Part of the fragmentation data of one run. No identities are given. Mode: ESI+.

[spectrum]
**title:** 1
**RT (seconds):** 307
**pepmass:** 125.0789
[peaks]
* (84.0457, 47.9)
* (84.9594, 70.6)
* (102.9689, 15.1)
* (116.9726, 23.5)
* (125.0820, 100.0)

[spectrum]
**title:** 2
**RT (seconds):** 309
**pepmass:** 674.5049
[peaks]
* (142.9528, 24.6)
* (175.1312, 21.0)
* (233.1797, 42.0)
* (285.9389, 23.2)
* (304.9023, 22.5)
* (330.0963, 20.3)
* (429.0217, 20.3)
* (503.7263, 24.6)
* (514.8755, 23.9)
* (537.4910, 38.4)
* (562.4019, 21.0)
* (582.1976, 21.0)
* (633.2866, 29.7)
* (674.4962, 100.0)

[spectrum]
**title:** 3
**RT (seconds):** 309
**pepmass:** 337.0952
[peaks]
* (145.0506, 54.0)
* (153.0131, 46.0)
* (178.0145, 58.0)
* (190.9899, 100.0)
* (213.0872, 62.0)
* (222.9352, 72.0)
* (224.1363, 42.0)
* (233.2299, 50.0)
* (288.8441, 70.0)
* (299.9338, 54.0)
* (308.1457, 62.0)
* (314.9893, 80.0)
* (324.9799, 58.0)
* (335.2116, 40.0)

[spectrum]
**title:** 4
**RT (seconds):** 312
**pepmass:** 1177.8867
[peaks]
* (195.1380, 2.0)
* (215.1793, 2.1)
* (247.1678, 2.3)
* (275.1986, 2.5)
* (339.2673, 3.9)
* (357.2793, 100.0)
* (358.2813, 28.3)
* (359.2840, 3.6)
* (375.2905, 13.2)
* (376.2935, 2.8)
* (749.5750, 2.2)
* (785.5921, 35.3)
* (786.5955, 16.9)
* (787.6010, 4.9)

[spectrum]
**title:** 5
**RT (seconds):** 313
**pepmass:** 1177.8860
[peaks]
* (195.1381, 2.3)
* (275.2005, 2.6)
* (289.2127, 2.9)
* (339.2678, 3.1)
* (357.2251, 2.5)
* (357.2790, 100.0)
* (358.2831, 24.8)
* (359.2868, 4.4)
* (375.2877, 10.8)
* (376.2909, 2.8)
* (749.5806, 2.3)
* (785.5940, 28.0)
* (786.5989, 15.2)
* (787.6013, 3.5)

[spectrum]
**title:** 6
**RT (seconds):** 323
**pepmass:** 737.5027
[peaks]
* (86.0984, 6.4)
* (144.0760, 5.0)
* (147.0435, 6.0)
* (184.0675, 13.2)
* (226.1223, 6.6)
* (254.2484, 5.4)
* (337.1114, 4.8)
* (375.9919, 5.0)
* (426.8136, 5.0)
* (437.1938, 4.8)
* (543.2231, 7.7)
* (575.7426, 4.8)
* (586.3729, 4.8)
* (737.5004, 100.0)

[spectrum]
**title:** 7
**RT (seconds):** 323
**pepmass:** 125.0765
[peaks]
* (83.0595, 35.1)
* (84.0461, 23.4)
* (84.9585, 100.0)

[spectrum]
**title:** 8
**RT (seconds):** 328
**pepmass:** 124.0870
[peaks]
* (95.0515, 5.2)
* (124.0872, 100.0)

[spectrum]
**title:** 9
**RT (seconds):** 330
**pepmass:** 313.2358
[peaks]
* (79.0482, 3.8)
* (88.0365, 4.0)
* (105.0337, 4.0)
* (107.0935, 4.8)
* (108.0888, 4.7)
* (149.0363, 8.3)
* (149.0611, 39.3)
* (205.1163, 5.2)
* (225.9283, 5.0)
* (269.8615, 5.7)
* (275.1274, 4.2)
* (278.9557, 4.0)
* (311.1037, 4.0)
* (313.2343, 100.0)

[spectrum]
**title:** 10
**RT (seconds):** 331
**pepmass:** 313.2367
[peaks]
* (105.0095, 6.7)
* (105.0337, 15.0)
* (135.8400, 5.7)
* (137.1336, 5.9)
* (149.0594, 53.9)
* (163.0762, 5.9)
* (178.0710, 7.5)
* (187.1077, 7.7)
* (192.0385, 9.8)
* (194.9473, 6.7)
* (197.0215, 6.4)
* (271.0139, 14.2)
* (277.2259, 13.4)
* (313.2329, 100.0)

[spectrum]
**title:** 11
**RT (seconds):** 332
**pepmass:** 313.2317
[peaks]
* (101.0722, 3.5)
* (105.0300, 8.7)
* (129.9797, 3.5)
* (137.1283, 3.5)
* (141.0365, 4.7)
* (149.0597, 35.0)
* (171.0835, 3.5)
* (181.0753, 4.0)
* (219.1059, 3.1)
* (239.0989, 4.5)
* (272.9942, 3.1)
* (274.0876, 3.3)
* (294.2401, 3.7)
* (313.2363, 100.0)

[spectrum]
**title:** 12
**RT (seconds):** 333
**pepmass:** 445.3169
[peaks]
* (119.0865, 9.8)
* (126.0898, 10.8)
* (133.1009, 10.1)
* (139.0708, 9.8)
* (148.0638, 10.1)
* (172.0873, 10.1)
* (209.1549, 8.4)
* (354.2980, 9.8)
* (385.2560, 8.8)
* (412.7065, 9.1)
* (414.9774, 11.5)
* (443.2713, 8.8)
* (443.3024, 10.4)
* (445.3164, 100.0)

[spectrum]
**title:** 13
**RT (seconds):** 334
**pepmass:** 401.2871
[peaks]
* (91.8909, 8.5)
* (96.0436, 7.6)
* (117.9548, 9.6)
* (133.9670, 10.2)
* (199.0446, 9.1)
* (204.9786, 9.6)
* (228.9115, 7.9)
* (277.0409, 7.4)
* (306.0113, 11.6)
* (307.0029, 11.6)
* (331.2357, 8.8)
* (354.3128, 8.8)
* (399.2988, 9.6)
* (401.2854, 100.0)

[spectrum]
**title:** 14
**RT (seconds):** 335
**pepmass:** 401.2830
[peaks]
* (131.0834, 6.2)
* (200.9489, 6.2)
* (213.0434, 6.5)
* (247.9366, 7.1)
* (249.9233, 6.2)
* (255.2064, 6.2)
* (268.0865, 7.1)
* (268.9619, 8.2)
* (356.9916, 7.1)
* (371.9590, 6.8)
* (382.0063, 6.2)
* (399.2521, 7.1)
* (399.3109, 26.9)
* (401.2874, 100.0)

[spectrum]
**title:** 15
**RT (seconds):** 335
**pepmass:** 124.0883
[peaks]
* (83.0582, 2.4)
* (84.9629, 2.8)
* (113.9629, 1.8)
* (124.0868, 100.0)

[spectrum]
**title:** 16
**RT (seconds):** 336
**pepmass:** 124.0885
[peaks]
* (77.0392, 2.9)
* (79.0528, 1.8)
* (80.0489, 3.0)
* (84.9599, 2.9)
* (100.9515, 2.1)
* (124.0862, 100.0)

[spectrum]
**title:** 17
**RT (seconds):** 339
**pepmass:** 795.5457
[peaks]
* (135.1039, 7.0)
* (184.0743, 22.0)
* (267.0449, 6.6)
* (372.9320, 6.4)
* (481.9020, 6.8)
* (485.3423, 7.3)
* (526.4913, 6.8)
* (536.5093, 7.7)
* (539.5369, 10.1)
* (681.3732, 8.8)
* (707.0573, 6.8)
* (725.8203, 6.6)
* (787.6635, 7.7)
* (795.5461, 100.0)

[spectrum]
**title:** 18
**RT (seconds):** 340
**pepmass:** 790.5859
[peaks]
* (117.0910, 63.1)
* (168.0615, 17.7)
* (184.0731, 100.0)
* (215.0760, 17.7)
* (287.0193, 19.9)
* (303.0936, 19.9)
* (405.3186, 19.2)
* (476.5746, 30.5)
* (524.2428, 18.4)
* (539.1987, 34.7)
* (673.8566, 31.9)
* (774.5519, 25.5)
* (775.3690, 21.3)
* (790.5958, 66.7)

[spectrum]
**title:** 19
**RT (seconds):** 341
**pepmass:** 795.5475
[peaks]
* (131.0364, 3.1)
* (184.0704, 2.7)
* (233.1757, 2.2)
* (415.3412, 2.1)
* (482.0572, 2.5)
* (522.2128, 2.1)
* (530.9993, 3.0)
* (538.5148, 3.0)
* (539.5058, 1.9)
* (558.1620, 1.9)
* (569.7463, 2.1)
* (786.9973, 2.1)
* (791.5945, 2.4)
* (795.5443, 100.0)

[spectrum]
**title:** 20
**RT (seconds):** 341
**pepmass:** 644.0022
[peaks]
* (129.1062, 8.7)
* (154.9983, 11.1)
* (168.0770, 10.5)
* (175.0698, 8.7)
* (179.1057, 8.7)
* (269.9031, 9.3)
* (317.0698, 17.3)
* (375.0551, 9.9)
* (395.3080, 13.6)
* (539.2751, 12.1)
* (583.2645, 8.7)
* (585.2709, 9.3)
* (641.2127, 11.5)
* (644.0083, 100.0)

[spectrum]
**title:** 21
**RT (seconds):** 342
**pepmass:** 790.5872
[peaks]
* (129.0938, 20.3)
* (167.0422, 25.4)
* (168.0421, 39.8)
* (184.0741, 99.2)
* (214.1252, 30.5)
* (291.2196, 27.1)
* (491.0266, 23.7)
* (500.1874, 22.0)
* (554.2512, 21.2)
* (616.9860, 21.2)
* (722.4770, 28.8)
* (760.3661, 21.2)
* (788.6185, 40.7)
* (790.5828, 100.0)

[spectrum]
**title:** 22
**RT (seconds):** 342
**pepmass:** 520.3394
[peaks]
* (86.0974, 7.2)
* (94.0720, 6.7)
* (184.0731, 100.0)
* (254.9923, 6.1)
* (262.2626, 7.2)
* (274.9322, 8.1)
* (317.0653, 6.9)
* (348.4021, 6.9)
* (385.1980, 6.7)
* (399.0889, 8.9)
* (425.3072, 8.6)
* (426.2539, 6.4)
* (429.0291, 6.9)
* (520.3450, 55.3)

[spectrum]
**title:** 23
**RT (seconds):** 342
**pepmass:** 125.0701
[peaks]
* (84.0442, 82.8)
* (84.9570, 100.0)
* (102.9694, 34.4)

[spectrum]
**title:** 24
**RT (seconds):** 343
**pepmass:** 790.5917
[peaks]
* (117.0932, 34.6)
* (156.0401, 28.9)
* (168.0303, 41.4)
* (184.0703, 100.0)
* (248.0496, 34.6)
* (274.0967, 28.9)
* (373.0334, 26.9)
* (380.1091, 30.8)
* (381.0301, 27.9)
* (480.1895, 26.0)
* (487.8699, 32.7)
* (620.3141, 28.9)
* (673.1176, 27.9)
* (706.9934, 28.9)

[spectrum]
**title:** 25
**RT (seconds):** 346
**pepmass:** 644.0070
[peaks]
* (124.0838, 8.7)
* (205.0255, 8.2)
* (242.0133, 7.1)
* (317.0617, 19.0)
* (336.0818, 8.2)
* (426.9603, 7.1)
* (450.9007, 10.6)
* (501.2496, 6.6)
* (509.0370, 7.9)
* (539.2720, 14.5)
* (545.8209, 6.9)
* (550.2740, 7.1)
* (575.2928, 6.3)
* (644.0110, 100.0)

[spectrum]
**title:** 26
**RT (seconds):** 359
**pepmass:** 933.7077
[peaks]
* (243.0922, 5.6)
* (261.1024, 9.4)
* (319.1954, 7.8)
* (337.2057, 48.7)
* (338.2104, 9.4)
* (339.2039, 3.8)
* (343.2235, 13.7)
* (355.2157, 100.0)
* (356.2204, 20.7)
* (359.2075, 5.0)
* (373.2292, 11.7)
* (635.4554, 87.7)
* (636.4615, 38.6)
* (637.4613, 8.7)

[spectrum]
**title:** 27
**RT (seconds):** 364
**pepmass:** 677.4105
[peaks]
* (140.0691, 7.6)
* (184.0683, 9.9)
* (245.0041, 5.5)
* (255.1407, 7.1)
* (266.2709, 6.3)
* (312.2903, 5.7)
* (327.0402, 6.3)
* (537.4895, 7.8)
* (538.5110, 9.9)
* (574.3833, 6.3)
* (626.0496, 6.7)
* (633.9393, 6.1)
* (674.4442, 8.2)
* (677.4101, 100.0)

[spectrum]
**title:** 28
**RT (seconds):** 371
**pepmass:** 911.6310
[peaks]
* (104.1050, 8.5)
* (132.9847, 8.5)
* (140.0694, 7.9)
* (259.0580, 10.3)
* (317.0602, 7.7)
* (511.2986, 8.7)
* (627.0431, 9.0)
* (654.3256, 7.9)
* (661.7691, 7.7)
* (815.8181, 8.5)
* (842.8234, 9.5)
* (847.3831, 8.2)
* (909.6024, 10.8)
* (911.6367, 100.0)

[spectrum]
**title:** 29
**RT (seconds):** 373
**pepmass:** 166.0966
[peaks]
* (84.9591, 24.0)
* (124.0618, 13.3)
* (124.0850, 100.0)
* (125.0705, 12.7)
* (125.9845, 8.4)
* (126.0756, 5.5)
* (132.0280, 17.2)
* (138.0898, 6.8)
* (143.9978, 12.3)
* (148.0882, 6.8)
* (150.0630, 6.8)
* (162.0071, 11.7)
* (166.0998, 56.5)

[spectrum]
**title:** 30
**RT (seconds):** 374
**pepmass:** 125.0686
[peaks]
* (84.0445, 34.1)
* (84.9599, 100.0)

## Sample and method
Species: Homo sapiens
Mass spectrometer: impact
Preparation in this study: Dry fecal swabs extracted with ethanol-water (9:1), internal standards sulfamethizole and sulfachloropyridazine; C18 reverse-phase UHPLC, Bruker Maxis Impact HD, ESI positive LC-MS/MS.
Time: day 12
Extract: ethanol-water (9:1)
Method: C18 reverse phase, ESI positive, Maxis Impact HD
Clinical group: healthy
Material: feces
Project: Malawi Legume Study
Repository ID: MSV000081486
